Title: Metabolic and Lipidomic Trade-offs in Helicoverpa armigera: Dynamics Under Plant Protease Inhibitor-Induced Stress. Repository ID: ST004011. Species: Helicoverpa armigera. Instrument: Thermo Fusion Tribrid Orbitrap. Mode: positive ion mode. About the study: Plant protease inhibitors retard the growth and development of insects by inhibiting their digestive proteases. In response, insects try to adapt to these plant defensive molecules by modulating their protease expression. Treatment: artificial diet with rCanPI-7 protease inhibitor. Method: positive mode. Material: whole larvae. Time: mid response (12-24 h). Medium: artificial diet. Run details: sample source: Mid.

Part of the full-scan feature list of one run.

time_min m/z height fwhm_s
1.49 518.308 2.5e6 21
1.52 492.305 2.4e6 15
1.61 346.329 9.2e6 11
1.64 302.303 1.3e8 11
1.64 597.300 4.8e6 19
1.64 427.314 1.9e6 13
1.68 337.271 3.6e6 19
1.68 542.321 2.9e6 15
1.71 518.321 1.8e8 15
1.71 522.279 2.0e7 19
1.71 556.277 3.3e6 17
1.74 476.274 4.1e7 15
1.74 540.303 1.2e7 19
1.74 993.588 2.0e6 13
1.74 335.256 2.0e6 11
1.74 498.256 1.8e6 19
1.77 258.277 3.7e6 11
1.77 579.289 2.3e6 22
1.77 856.563 1.7e6 11
1.80 468.306 7.9e6 13
1.80 478.318 6.5e6 13
1.83 407.288 2.2e6 11
1.83 506.321 1.8e6 13
1.86 316.319 8.0e6 26
1.89 357.272 4.0e6 11
1.92 556.366 1.6e6 15
1.95 534.353 3.4e6 15
1.95 300.288 1.9e6 11
1.99 494.321 1.6e7 13
1.99 512.340 5.0e6 15
1.99 516.303 1.7e6 9
2.02 490.327 6.4e6 15
2.02 962.620 2.8e6 13
2.02 393.259 1.5e6 17
2.05 918.594 5.6e6 15
2.08 874.568 8.7e6 15
2.08 468.314 4.5e6 15
2.08 317.207 2.3e6 13
2.11 830.542 1.1e7 15
2.11 277.214 2.9e6 15
2.11 446.301 2.0e6 15
2.11 470.329 1.9e6 13
2.11 295.225 1.7e6 13
2.14 485.287 6.5e6 9
2.14 351.248 3.2e6 11
2.14 530.344 2.4e6 7
2.14 878.600 2.2e6 13
2.17 786.516 1.2e7 13
2.17 502.313 4.0e6 9
2.20 542.318 3.7e7 9
2.20 742.491 1.0e7 11
2.20 558.292 6.5e6 7
2.20 698.464 6.4e6 11
2.20 790.548 4.7e6 11
2.20 834.574 4.5e6 11
2.20 836.536 2.7e6 7
2.20 802.484 1.6e6 7
2.23 1061.648 1.1e7 9
2.23 482.321 2.3e6 18
2.23 654.438 1.5e6 16
2.26 520.361 4.1e6 25
2.26 502.326 3.5e6 16
2.26 746.522 3.5e6 14
2.26 520.307 2.6e6 14
2.26 520.301 1.6e6 25
2.29 520.337 9.9e8 25
2.29 1039.666 6.7e7 12
2.29 702.496 2.9e6 14
2.29 521.316 2.3e6 23
2.32 478.290 1.5e8 21
2.32 997.619 2.9e7 14
2.32 520.328 1.6e7 17
2.32 955.573 9.5e6 16
2.32 337.272 7.0e6 16
2.32 520.367 2.1e6 25
2.38 500.272 2.4e6 34
2.41 658.470 1.6e6 16
2.44 424.339 1.1e7 14
2.44 524.294 3.9e6 26
2.47 409.303 3.6e7 14
2.47 504.321 5.4e6 29
2.47 950.615 3.0e6 14
2.55 508.337 2.0e6 14
2.58 431.285 2.6e6 21
2.58 1019.602 2.5e6 32
2.64 374.360 3.4e6 14
2.70 330.334 5.6e7 14
2.82 532.352 1.5e6 16
2.88 284.329 2.4e6 16
2.88 820.595 1.6e6 13
2.91 776.569 2.4e6 16
2.94 534.292 2.1e6 15
2.94 814.552 2.0e6 13
2.94 286.309 1.9e6 16
2.98 496.337 1.2e8 13
2.98 518.319 1.4e7 15
3.01 732.542 2.8e6 15
3.04 356.350 1.4e7 20
3.07 688.516 2.7e6 16
3.07 483.271 2.2e6 16
3.13 644.490 2.2e6 16
3.19 400.339 7.9e6 15
3.19 385.304 6.0e6 16
3.22 600.465 1.9e6 14
3.25 544.334 2.8e7 17
3.25 560.308 3.5e6 17
3.28 1065.679 6.4e6 13
3.28 1017.682 3.3e6 13
3.28 805.006 1.5e6 13
3.31 522.352 4.4e8 17
3.31 1043.697 1.6e7 13
3.31 454.290 2.5e6 17
3.34 522.343 6.5e6 9
3.34 522.335 4.1e6 13
3.34 339.287 2.1e6 18
3.37 480.305 4.0e7 17
3.37 1001.651 5.2e6 13
3.37 1023.632 1.8e6 13
3.40 504.342 3.0e6 18
3.46 1028.614 4.4e6 8
3.46 482.329 1.9e6 11
3.49 426.355 1.3e7 11
3.49 523.242 8.5e6 7
3.49 508.272 5.1e6 9
3.49 946.625 1.9e6 13
3.49 309.240 1.5e6 9
3.52 902.599 2.8e6 13
3.52 910.635 1.8e6 11
3.52 980.617 1.6e6 11
3.55 411.319 7.9e6 12
3.55 485.307 4.4e6 9
3.55 858.573 2.6e6 17
3.58 505.322 5.1e6 34
3.58 485.271 4.1e6 36
3.58 502.296 3.8e6 29
3.61 485.314 2.1e6 24
3.61 335.183 1.8e6 31
3.61 502.342 1.8e6 10
3.61 486.268 1.6e6 12
3.64 485.287 8.3e8 34
3.64 502.313 7.0e8 31
3.64 337.199 4.1e7 34
3.64 351.178 1.7e7 36
3.64 467.276 1.1e7 34
3.64 986.642 1.9e6 17
3.64 528.329 1.6e6 24
3.67 986.593 5.4e8 19
3.67 1006.632 2.3e7 19
3.67 964.585 6.3e6 15
3.67 502.336 3.4e6 24
3.67 319.188 2.5e6 36
3.67 485.260 2.4e6 32
3.67 814.547 2.1e6 17
3.67 502.285 2.0e6 25
3.67 834.610 1.5e6 20
3.69 564.328 2.2e6 36
3.69 486.269 1.6e6 34
3.72 770.522 2.2e6 13
3.72 994.558 1.6e6 44
3.78 485.266 5.7e6 34
3.78 333.167 3.5e6 32
3.78 790.584 3.1e6 15
3.81 485.308 3.7e6 8
3.86 746.558 3.2e6 17
3.86 530.328 1.7e6 34
3.86 510.352 1.5e6 19
3.92 702.532 4.3e6 17
3.95 480.334 2.7e6 14
3.98 991.548 2.4e7 44
3.98 1007.522 7.9e6 39
4.01 658.506 3.5e6 15
4.03 485.308 2.0e6 10
4.09 614.480 2.5e6 16
4.21 530.344 5.6e7 56
4.21 529.324 8.0e6 54
4.21 570.454 1.9e6 16
4.26 516.329 3.6e6 56
4.26 526.428 1.5e6 16
4.29 532.351 3.4e6 57
4.32 507.268 3.9e7 27
4.32 523.243 9.7e6 44
4.32 402.392 1.7e6 16
4.41 358.366 2.7e7 16
4.44 534.448 1.9e6 14
4.65 804.600 1.7e6 18
4.68 311.256 1.8e6 16
4.71 760.574 2.1e6 18
4.80 315.251 1.4e7 15
4.80 337.233 5.8e6 13
4.80 716.548 2.3e6 18
4.80 259.189 1.9e6 15
4.80 360.308 1.5e6 13
4.89 672.522 1.8e6 17
4.92 695.388 3.5e6 15
4.92 682.359 1.6e6 13
4.95 679.414 1.0e7 15
4.95 659.283 2.0e6 15
4.98 674.459 1.7e7 15
4.98 654.328 8.5e6 15
4.98 637.302 1.9e6 15
